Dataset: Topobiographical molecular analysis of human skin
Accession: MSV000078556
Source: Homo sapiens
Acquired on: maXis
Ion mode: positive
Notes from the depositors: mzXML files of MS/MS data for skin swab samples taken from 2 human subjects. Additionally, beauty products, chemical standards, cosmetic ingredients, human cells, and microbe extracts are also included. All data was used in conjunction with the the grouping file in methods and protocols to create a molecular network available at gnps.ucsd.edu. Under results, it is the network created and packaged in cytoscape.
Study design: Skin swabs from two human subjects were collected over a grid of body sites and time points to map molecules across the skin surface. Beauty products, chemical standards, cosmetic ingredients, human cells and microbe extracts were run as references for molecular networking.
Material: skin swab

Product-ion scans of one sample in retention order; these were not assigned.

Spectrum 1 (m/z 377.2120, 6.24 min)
105.032 80
107.072 116
110.098 100
133.101 88
137.099 100
149.059 88
178.090 76
178.996 88
233.049 92
279.194 84
297.147 88
297.238 999
298.176 76
298.244 136
313.203 76
321.234 84
337.207 76
341.257 88
363.218 96
374.372 68
377.207 52

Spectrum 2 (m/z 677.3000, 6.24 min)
105.032 49
105.084 36
149.061 32
149.132 38
163.077 51
164.073 32
175.099 35
179.108 35
193.123 38
243.089 31
247.217 32
253.015 39
280.205 38
325.930 31
333.242 36
337.104 700
338.110 98
343.151 58
347.314 31
349.891 32
363.214 39
365.137 999
365.218 34
366.139 241
377.191 31
377.651 31
393.252 32
411.175 48
426.124 39
475.319 31
485.209 42
509.196 31
548.795 34
674.264 32
674.510 70
675.418 52

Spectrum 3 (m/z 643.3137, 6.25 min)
105.033 27
105.068 31
109.101 28
149.059 45
175.089 26
183.100 27
193.057 25
227.165 25
230.036 25
301.141 37
315.056 26
337.106 40
344.219 42
364.670 25
365.136 999
366.140 192
367.138 70
393.264 26
415.318 25
437.335 35
443.238 26
445.358 40
469.330 27
472.225 31
484.763 28
492.211 26
500.294 26
615.249 29
619.631 26
623.383 25
625.430 33
634.417 25
636.844 26
640.404 105
641.261 25
641.400 73

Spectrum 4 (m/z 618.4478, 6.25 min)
94.014 41
94.065 58
109.103 41
133.101 41
135.120 37
138.091 134
147.111 38
156.103 81
184.075 46
218.062 37
246.040 40
256.875 37
257.136 37
260.232 37
302.146 35
315.240 41
337.105 412
338.110 209
339.119 74
344.227 37
372.825 35
373.225 37
402.321 40
408.345 72
420.340 58
421.347 54
425.267 43
431.328 40
438.358 999
439.360 155
440.373 111
456.369 131
457.366 78
564.391 37
600.409 235
601.414 85

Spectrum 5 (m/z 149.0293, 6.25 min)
89.911 271
105.033 842
114.972 300
121.032 999
124.967 371

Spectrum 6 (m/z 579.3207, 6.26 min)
124.082 66
130.093 63
135.116 58
145.066 58
153.091 55
177.112 68
215.135 73
227.129 68
230.151 55
269.147 55
275.159 55
295.204 58
300.147 55
301.142 999
302.142 273
303.220 58
312.180 55
319.149 58
319.231 58
331.216 76
337.101 73
337.202 113
355.214 79
359.224 60
378.243 63
423.248 58
427.340 55
450.215 55
490.158 63
516.337 63
528.031 79
536.365 55
538.310 55
576.321 163
577.334 273
579.313 367

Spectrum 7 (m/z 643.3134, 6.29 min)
110.108 12
121.031 10
121.099 10
135.120 13
142.983 12
161.062 11
172.988 10
181.106 11
227.200 107
228.204 24
229.153 11
250.986 10
253.079 17
271.089 13
287.143 11
301.138 14
306.194 11
319.192 12
337.096 10
354.259 10
363.109 16
365.137 999
366.138 199
367.101 15
367.145 26
367.706 13
381.121 36
382.128 35
419.314 18
439.317 17
504.751 11
607.435 21
620.081 12
625.431 19
639.872 11
641.455 13

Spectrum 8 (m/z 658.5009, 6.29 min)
123.120 60
149.052 58
161.115 66
171.125 89
183.996 60
227.200 999
228.205 145
231.207 71
251.071 71
253.081 95
266.956 58
271.091 79
273.105 58
281.044 58
290.109 60
312.668 63
365.136 134
378.200 60
380.110 89
381.123 221
383.142 60
383.199 126
384.213 95
398.114 258
434.314 58
451.270 63
455.355 63
518.807 60
519.821 58
531.908 71
641.450 560
642.454 68
643.441 84
647.945 74
656.424 68
656.485 63

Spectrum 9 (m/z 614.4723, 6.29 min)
95.083 24
109.104 24
123.078 24
133.085 68
153.123 26
174.991 26
177.112 34
199.128 28
221.140 24
227.201 999
228.125 25
228.204 158
229.206 41
233.125 28
251.052 27
271.220 29
294.149 25
301.139 57
302.142 32
319.224 33
335.203 26
337.104 992
338.108 148
339.108 26
359.273 58
365.263 28
377.245 26
437.190 25
453.247 30
461.212 32
595.401 49
597.421 144
598.425 128
599.434 77
611.369 25
612.420 31

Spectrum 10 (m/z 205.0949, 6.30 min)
91.057 61
107.085 67
121.027 53
145.104 53
145.910 53
145.931 69
149.023 999
150.025 300
158.063 58
163.944 47
167.036 61
174.970 55
176.975 53
178.998 58
185.101 72
186.953 69
189.126 55
191.147 67
196.107 55

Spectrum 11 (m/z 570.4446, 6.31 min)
107.085 24
109.102 26
133.089 47
149.023 69
177.111 24
183.178 27
193.128 26
205.093 48
208.038 28
221.139 57
227.201 999
228.203 153
265.164 29
271.219 31
279.162 83
301.138 29
309.190 26
333.275 26
339.229 24
351.238 29
353.219 23
356.200 27
359.281 72
371.227 24
414.843 23
420.752 28
432.253 38
500.183 28
535.325 31
537.379 24
553.395 340
554.342 24
554.396 82
555.408 27
568.218 37
568.378 27

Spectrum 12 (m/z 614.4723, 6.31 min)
97.067 41
125.061 39
149.022 41
172.123 43
185.136 39
187.000 39
191.182 39
203.107 43
213.128 43
227.129 61
227.200 611
228.205 86
262.183 50
269.143 41
275.159 41
301.142 145
302.143 54
304.246 50
319.222 88
337.104 999
337.163 66
337.199 41
337.236 66
338.108 193
339.102 71
363.218 41
425.302 98
440.268 43
466.337 41
577.388 71
595.401 66
597.414 186
598.429 86
599.427 43
604.335 45
612.412 43
